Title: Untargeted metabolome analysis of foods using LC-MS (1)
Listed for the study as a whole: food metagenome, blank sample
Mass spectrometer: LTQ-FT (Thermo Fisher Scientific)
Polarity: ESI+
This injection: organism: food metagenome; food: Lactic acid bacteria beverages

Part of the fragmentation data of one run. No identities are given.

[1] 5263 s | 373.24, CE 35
163.022	0.053
200.152	0.077
207.031	0.048
241.202	0.080
269.281	0.060
279.327	0.287
281.307	0.051
309.342	0.055
311.377	0.058
325.126	0.048
327.041	0.087
337.317	0.096
353.160	0.045
354.738	0.367
355.418	1.000

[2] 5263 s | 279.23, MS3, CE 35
92.886	0.073
107.050	0.105
108.941	0.101
121.076	0.082
123.076	0.107
133.101	0.188
147.067	0.161
151.040	0.105
169.305	0.080
173.066	0.130
175.204	0.110
179.084	0.083
183.058	0.102
203.298	0.160
221.164	0.497
237.284	0.148
243.135	0.415
261.243	1.000

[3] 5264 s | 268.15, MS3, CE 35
212.157	1.000
252.178	0.043

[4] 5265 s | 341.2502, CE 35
247.251	0.067
299.238	0.089
323.294	1.000

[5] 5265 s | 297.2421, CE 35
221.169	0.042
243.187	0.085
261.075	0.063
279.218	1.000

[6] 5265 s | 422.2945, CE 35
164.077	0.300
187.058	0.677
229.248	0.251
243.155	0.480
251.083	0.285
265.225	0.711
327.171	0.289
329.187	0.271
337.263	1.000
341.204	0.239
357.296	0.764
373.156	0.907
386.422	0.430
387.101	0.976
390.960	0.302
393.029	0.280
404.302	0.912
405.346	0.705

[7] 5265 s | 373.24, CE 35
184.998	0.070
215.130	0.061
237.263	0.060
238.989	0.048
259.218	0.055
261.006	0.173
279.152	0.152
281.217	0.366
319.359	0.053
327.105	0.123
355.313	1.000
356.135	0.093

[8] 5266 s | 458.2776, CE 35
187.012	0.196
273.824	0.287
291.301	0.239
298.154	0.138
371.988	0.087
393.404	0.384
398.299	0.234
412.132	0.096
421.097	0.303
422.387	0.087
437.484	0.255
439.889	1.000
440.887	0.530

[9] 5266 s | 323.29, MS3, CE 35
117.175	0.096
130.812	0.096
153.160	0.073
163.155	0.118
168.934	0.240
170.949	0.092
183.163	0.988
197.143	0.372
211.145	0.072
223.316	0.096
245.201	0.288
247.405	0.663
277.189	0.081
281.207	0.081
287.519	0.140
295.257	0.435
303.305	0.097
305.283	1.000

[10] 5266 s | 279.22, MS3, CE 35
94.992	0.133
104.998	0.188
108.996	0.166
125.037	0.145
132.945	0.090
146.997	0.088
149.085	0.100
165.157	0.087
173.085	0.111
183.119	0.078
197.218	0.107
203.043	0.212
219.341	0.118
221.172	0.246
237.255	0.080
243.097	0.593
251.380	0.091
261.217	1.000

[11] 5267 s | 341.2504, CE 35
247.241	0.079
323.343	1.000

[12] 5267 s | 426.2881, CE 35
147.087	0.063
194.928	0.045
238.930	0.048
281.245	0.085
306.717	0.061
315.044	0.043
333.295	0.050
336.185	0.099
339.137	0.111
355.868	0.152
383.300	0.043
385.127	0.114
391.268	0.060
408.165	1.000
409.284	0.287

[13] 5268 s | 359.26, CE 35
247.096	0.087
251.235	0.236
265.120	0.117
340.756	0.062
341.369	1.000

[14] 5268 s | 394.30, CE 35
182.894	0.110
184.992	0.191
245.179	0.099
289.308	0.130
306.083	0.144
318.138	0.118
319.009	0.083
323.745	0.198
331.673	0.152
334.010	0.140
338.190	0.136
345.242	0.521
353.364	0.222
362.932	0.398
365.883	0.149
376.390	1.000
377.411	0.145
385.133	0.514

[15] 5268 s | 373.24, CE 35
225.036	0.044
259.272	0.075
265.228	0.054
267.211	0.058
279.304	0.066
281.328	0.180
337.262	0.085
339.402	0.041
355.203	1.000
356.290	0.143

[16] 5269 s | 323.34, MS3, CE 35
104.934	0.170
154.986	0.131
156.915	0.156
163.213	0.121
169.031	0.289
183.133	1.000
185.077	0.094
195.231	0.097
197.115	0.451
199.012	0.099
209.103	0.092
211.183	0.091
238.963	0.213
245.413	0.271
247.156	0.286
259.492	0.093
305.244	0.713
313.387	0.144

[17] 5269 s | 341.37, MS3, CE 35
118.957	0.095
122.857	0.116
131.032	0.083
135.154	0.150
173.009	0.094
175.112	0.151
187.259	0.093
229.322	0.108
233.199	0.325
238.940	0.082
245.097	0.091
247.249	0.251
251.344	0.963
257.332	0.089
271.166	0.288
282.386	0.083
285.449	0.086
323.325	1.000

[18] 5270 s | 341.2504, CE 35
247.210	0.061
305.368	0.042
323.284	1.000

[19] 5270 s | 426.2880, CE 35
183.065	0.089
196.183	0.070
232.276	0.107
265.193	0.282
281.200	0.083
315.820	0.049
327.216	0.132
354.344	0.050
357.282	0.158
359.070	0.138
372.780	0.101
384.992	0.167
407.336	0.206
408.199	1.000
409.409	0.208
411.318	0.053

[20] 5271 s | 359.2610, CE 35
251.235	0.199
265.256	0.166
341.261	1.000

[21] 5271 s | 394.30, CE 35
183.939	0.189
270.975	0.829
296.323	0.806
377.306	1.000
380.095	0.189

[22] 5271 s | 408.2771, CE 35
182.125	0.191
183.225	0.134
185.237	0.086
198.960	0.165
243.172	0.145
263.212	0.217
294.124	0.148
325.127	0.193
339.222	0.093
343.351	0.373
347.914	1.000
355.365	0.073
367.020	0.414
373.065	0.139
377.406	0.118
381.049	0.494
390.151	0.386
391.057	0.954

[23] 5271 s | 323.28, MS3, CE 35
122.963	0.322
131.077	0.068
143.180	0.089
150.978	0.085
155.434	0.174
157.111	0.076
169.069	0.279
171.165	0.137
183.173	0.777
197.058	0.347
205.094	0.095
213.221	0.085
245.483	0.076
247.393	0.159
277.589	0.069
287.275	0.066
295.544	0.071
305.367	1.000

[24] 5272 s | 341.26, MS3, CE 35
118.835	0.062
135.077	0.267
136.986	0.105
149.077	0.298
151.445	0.053
158.857	0.488
187.100	0.096
201.298	0.059
213.395	0.048
233.225	0.362
245.216	0.056
247.269	0.166
251.219	0.834
283.335	0.060
285.176	0.069
297.210	0.095
321.182	0.080
323.370	1.000

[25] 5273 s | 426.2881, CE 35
153.008	0.061
265.223	0.089
270.088	0.054
275.254	0.090
293.324	0.069
312.057	0.050
326.162	0.060
339.224	0.087
350.785	0.114
364.911	0.063
366.275	0.075
372.153	0.078
377.232	0.057
382.051	0.088
385.206	0.145
390.700	0.061
408.245	1.000
409.280	0.340

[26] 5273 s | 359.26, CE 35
251.291	0.217
323.298	0.047
341.341	1.000

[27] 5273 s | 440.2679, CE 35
145.072	0.211
183.215	0.245
229.076	0.219
235.084	0.152
277.269	0.096
281.138	0.268
287.092	0.276
295.084	0.273
339.231	0.292
346.375	0.325
353.114	0.282
380.131	0.132
386.715	0.671
390.711	0.302
393.391	0.094
405.481	0.086
422.080	1.000
422.954	0.168

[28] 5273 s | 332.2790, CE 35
181.142	0.088
194.036	0.061
197.040	0.118
203.913	0.087
212.912	0.167
230.283	0.069
248.986	0.140
261.211	0.076
264.990	0.046
270.121	0.067
271.958	0.066
279.324	0.593
282.996	0.240
296.967	0.053
301.094	0.335
305.123	0.125
314.300	0.934
315.158	1.000

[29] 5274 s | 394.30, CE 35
197.095	0.225
203.037	0.209
217.165	0.133
227.239	0.118
237.118	0.172
255.314	0.140
283.302	0.401
309.302	0.254
311.914	0.122
323.314	0.243
327.277	0.169
334.296	0.634
341.407	0.600
344.742	0.320
353.290	0.122
358.856	0.231
376.275	0.564
377.177	1.000

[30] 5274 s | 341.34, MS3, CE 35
120.986	0.237
132.626	0.143
135.170	0.344
145.219	0.242
149.139	0.156
150.998	0.060
159.266	0.165
169.227	0.271
172.995	0.530
186.937	0.263
213.196	0.069
213.964	0.060
233.061	0.549
235.409	0.519
247.137	0.310
251.441	0.295
269.237	0.133
323.239	1.000

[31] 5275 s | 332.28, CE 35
121.153	0.165
122.143	0.252
122.996	0.307
126.027	0.507
155.052	0.146
157.176	0.197
221.058	0.194
237.118	0.271
239.197	0.333
268.914	0.160
279.035	0.853
283.029	0.524
287.063	0.215
296.136	0.383
297.058	0.190
301.066	0.627
314.221	0.858
315.063	1.000

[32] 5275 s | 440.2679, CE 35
143.136	0.076
178.927	0.115
211.087	0.092
217.229	0.084
283.036	0.099
285.242	0.138
290.299	0.086
294.019	0.120
338.974	0.120
348.203	0.076
350.324	0.131
353.229	0.215
391.160	0.133
394.262	0.343
404.102	0.198
405.101	0.157
422.300	1.000
423.426	0.197

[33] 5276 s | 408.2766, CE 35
130.881	0.189
185.992	0.163
200.877	0.108
215.137	0.270
219.010	0.418
265.240	0.119
271.057	0.108
273.056	0.130
284.939	0.249
305.296	0.119
330.126	0.328
341.314	0.219
343.106	0.202
355.127	1.000
373.294	0.194
377.385	0.153
390.084	0.108
391.177	0.379

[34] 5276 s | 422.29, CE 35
146.867	0.141
196.984	0.213
219.141	0.202
247.179	0.127
265.172	0.729
274.990	0.123
278.059	0.120
279.186	0.166
337.369	0.502
355.294	0.386
357.233	0.494
369.111	0.221
372.971	0.638
387.046	0.442
388.191	0.118
390.792	0.255
404.261	1.000
404.969	0.313

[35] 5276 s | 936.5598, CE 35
309.048	0.053
313.241	0.062
353.121	0.090
401.055	0.121
441.205	0.043
445.374	0.048
461.052	0.044
515.032	0.064
535.279	0.097
545.798	0.044
611.385	0.061
661.936	0.085
699.456	0.048
815.632	0.150
846.357	0.072
850.769	0.112
862.207	0.110
919.355	1.000

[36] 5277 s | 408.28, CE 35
189.032	0.075
201.214	0.277
243.082	0.130
281.157	0.246
285.300	0.069
315.330	0.072
318.852	0.084
337.106	0.110
341.221	0.169
343.053	0.106
355.191	0.083
359.144	0.215
362.287	0.090
372.364	0.204
373.211	0.106
377.161	0.077
390.372	1.000
393.121	0.082

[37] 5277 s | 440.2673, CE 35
133.086	0.103
169.045	0.103
191.240	0.088
211.138	0.113
253.321	0.111
277.309	0.090
352.742	0.104
353.383	0.113
370.990	0.181
373.145	0.221
387.124	0.285
389.097	0.153
391.208	0.193
404.770	0.241
405.370	0.091
409.197	0.131
422.358	1.000
425.446	0.135

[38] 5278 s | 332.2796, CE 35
106.867	0.108
137.087	0.116
155.029	0.090
199.001	0.259
223.272	0.081
227.027	0.207
230.062	0.162
240.270	0.241
254.969	0.194
279.046	0.426
287.065	0.409
300.909	0.325
314.142	0.950
315.208	1.000
323.302	0.641

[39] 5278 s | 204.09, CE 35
95.923	0.138
113.953	0.414
125.981	0.496
138.009	0.219
143.933	1.000
145.042	0.061
149.957	0.069
155.979	0.189
168.009	0.988
186.077	0.471

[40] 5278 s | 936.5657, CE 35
311.237	0.125
327.127	0.050
329.189	0.077
352.918	0.077
416.856	0.062
441.429	0.043
508.854	0.041
549.035	0.041
665.779	0.081
708.309	0.053
755.197	0.059
762.489	0.057
769.405	0.113
831.140	0.140
908.390	0.057
919.333	1.000

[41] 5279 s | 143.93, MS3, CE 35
125.932	1.000

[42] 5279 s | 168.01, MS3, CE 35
107.904	0.068
108.944	0.077
109.982	0.403
122.217	0.077
125.931	0.812
137.978	0.382
149.968	1.000

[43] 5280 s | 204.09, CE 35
95.964	0.103
113.918	0.464
126.052	0.687
137.920	0.302
144.031	1.000
145.062	0.071
156.012	0.181
162.196	0.064
167.986	1.000
185.991	0.389

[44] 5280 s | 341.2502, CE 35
325.333	1.000

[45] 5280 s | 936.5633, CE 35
313.291	0.094
373.245	0.119
397.190	0.088
403.241	0.137
415.310	0.052
549.245	0.072
579.127	0.124
611.350	0.115
655.291	0.064
725.505	0.187
769.177	0.108
792.667	0.292
815.167	0.057
831.127	0.118
871.485	0.056
876.716	0.077
918.208	0.111
919.360	1.000

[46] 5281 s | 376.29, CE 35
175.037	0.071
220.813	0.063
261.179	0.076
265.001	0.194
267.299	0.061
285.212	0.070
291.261	0.124
302.310	0.061
305.345	0.106
313.250	0.065
327.068	0.312
334.918	0.164
340.731	0.174
341.378	1.000
344.941	0.154
357.425	0.081
358.382	0.501
359.167	0.347

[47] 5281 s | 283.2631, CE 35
101.047	0.044
109.100	0.041
121.008	0.067
135.060	0.067
149.072	0.054
225.137	0.114
265.268	1.000

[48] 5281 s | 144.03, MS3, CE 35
83.892	0.055
125.972	1.000

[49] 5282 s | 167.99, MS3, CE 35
80.766	0.071
100.185	0.051
108.054	0.078
109.076	0.202
109.926	0.434
126.021	1.000
126.859	0.114
137.949	0.343
149.996	0.467

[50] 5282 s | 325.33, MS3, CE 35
111.039	0.052
135.244	0.044
143.064	0.064
155.159	0.064
157.035	0.060
168.884	0.065
179.027	0.041
185.098	0.123
199.181	0.065
213.264	0.050
247.224	0.252
270.255	0.064
271.371	0.059
295.366	0.061
297.148	0.047
307.220	1.000

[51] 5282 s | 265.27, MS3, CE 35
127.076	0.127
153.156	0.078
163.253	0.096
173.224	0.129
184.633	0.051
207.098	0.106
223.156	0.051
247.306	1.000

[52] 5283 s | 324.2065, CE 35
268.173	1.000

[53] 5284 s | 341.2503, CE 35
122.924	0.042
211.184	0.047
325.251	1.000

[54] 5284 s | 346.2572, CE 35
136.825	0.126
171.076	0.183
185.958	0.132
197.235	0.314
199.240	0.159
209.198	0.243
261.131	0.197
269.204	0.135
293.273	0.178
297.129	0.366
299.038	0.115
309.964	0.159
315.244	0.456
316.758	0.155
326.940	0.258
328.100	1.000
328.761	0.321
329.369	0.302

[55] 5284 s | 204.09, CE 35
95.982	0.105
113.913	0.440
125.962	0.500
137.918	0.218
143.905	1.000
144.982	0.064
150.006	0.078
156.030	0.260
162.127	0.046
167.944	0.719
173.985	0.047
186.040	0.378

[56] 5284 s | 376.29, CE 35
151.191	0.042
168.977	0.086
186.912	0.101
209.246	0.050
231.290	0.045
241.177	0.108
243.193	0.046
276.181	0.078
309.102	0.064
311.934	0.089
317.964	0.043
327.016	0.099
341.344	0.722
345.104	0.137
357.864	0.493
359.005	1.000

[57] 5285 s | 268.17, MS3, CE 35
212.060	1.000
252.343	0.053

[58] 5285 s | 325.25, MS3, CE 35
104.904	0.053
110.155	0.059
111.335	0.153
121.143	0.066
130.845	0.056
157.055	0.117
185.111	0.099
195.213	0.052
199.356	0.084
213.048	0.044
247.310	0.274
249.103	0.087
269.364	0.045
279.349	0.047
280.155	0.090
289.199	0.235
297.204	0.059
307.283	1.000

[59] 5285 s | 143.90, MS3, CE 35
125.962	1.000

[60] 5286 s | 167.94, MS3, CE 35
97.843	0.083
110.056	0.292
121.922	0.146
126.028	1.000
126.770	0.196
137.788	0.044
149.972	0.511

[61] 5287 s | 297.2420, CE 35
242.991	0.081
261.227	0.055
279.198	1.000

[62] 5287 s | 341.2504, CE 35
124.985	0.041
160.990	0.045
175.193	0.043
232.865	0.043
246.830	0.071
272.055	0.041
273.079	0.064
297.043	0.074
298.074	0.052
301.124	0.123
307.301	0.213
311.938	0.106
324.735	1.000

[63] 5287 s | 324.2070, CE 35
268.176	1.000

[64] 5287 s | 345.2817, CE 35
118.987	0.089
139.074	0.214
154.025	0.177
166.053	0.093
172.220	0.105
197.157	0.050
225.013	0.049
235.148	0.082
253.189	0.086
275.199	0.172
279.213	0.344
293.364	0.199
295.061	0.071
296.360	0.113
297.354	0.183
315.148	0.279
328.322	1.000
328.993	0.251

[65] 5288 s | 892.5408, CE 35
311.316	0.068
373.345	0.225
396.943	0.066
415.333	0.073
549.288	0.042
593.369	0.079
637.013	0.055
680.281	0.041
769.386	0.079
771.369	0.149
814.501	0.058
832.569	0.061
875.312	1.000

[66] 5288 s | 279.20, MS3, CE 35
98.963	0.085
109.023	0.128
150.990	0.109
165.167	0.151
182.962	0.282
193.054	0.079
201.225	0.119
203.141	0.182
209.128	0.081
217.233	0.095
219.136	0.101
221.140	0.302
224.730	0.083
233.087	0.100
237.150	0.062
238.216	0.064
243.181	0.149
261.235	1.000

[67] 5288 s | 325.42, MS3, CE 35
141.046	0.041
157.027	0.053
169.239	0.048
171.006	0.098
199.167	0.043
246.826	0.060
249.325	0.057
267.384	0.070
297.293	0.086
307.367	1.000

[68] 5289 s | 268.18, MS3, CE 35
212.113	1.000

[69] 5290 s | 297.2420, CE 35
239.224	0.060
243.064	0.045
250.956	0.045
261.045	0.076
279.164	1.000

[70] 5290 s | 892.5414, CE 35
373.394	0.631
485.472	0.132
549.126	0.257
699.521	0.718
761.846	0.074
771.654	0.584
875.261	1.000

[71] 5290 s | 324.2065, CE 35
212.126	0.050
268.120	1.000

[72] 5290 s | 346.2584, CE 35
136.822	0.098
143.108	0.135
155.124	0.110
165.141	0.088
169.208	0.141
203.215	0.162
211.067	0.100
220.148	0.129
239.261	0.148
261.313	0.293
269.251	0.304
275.096	0.199
293.230	0.099
310.280	0.212
311.012	0.117
315.305	0.165
328.241	1.000
329.187	0.335

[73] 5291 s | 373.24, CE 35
135.019	0.046
155.818	0.083
200.099	0.248
229.124	0.194
231.232	0.055
270.091	0.045
271.123	0.047
281.286	0.357
283.238	0.099
290.285	0.089
295.214	0.049
320.389	0.067
327.707	0.116
338.346	0.109
344.986	0.071
355.301	1.000
356.135	0.085
358.160	0.116

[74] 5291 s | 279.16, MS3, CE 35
94.933	0.107
108.954	0.110
121.066	0.134
122.952	0.117
133.061	0.163
146.898	0.151
149.160	0.079
161.189	0.071
169.175	0.096
183.017	0.244
193.062	0.076
199.444	0.090
203.262	0.129
219.149	0.066
221.326	0.410
237.327	0.242
243.238	0.216
261.271	1.000
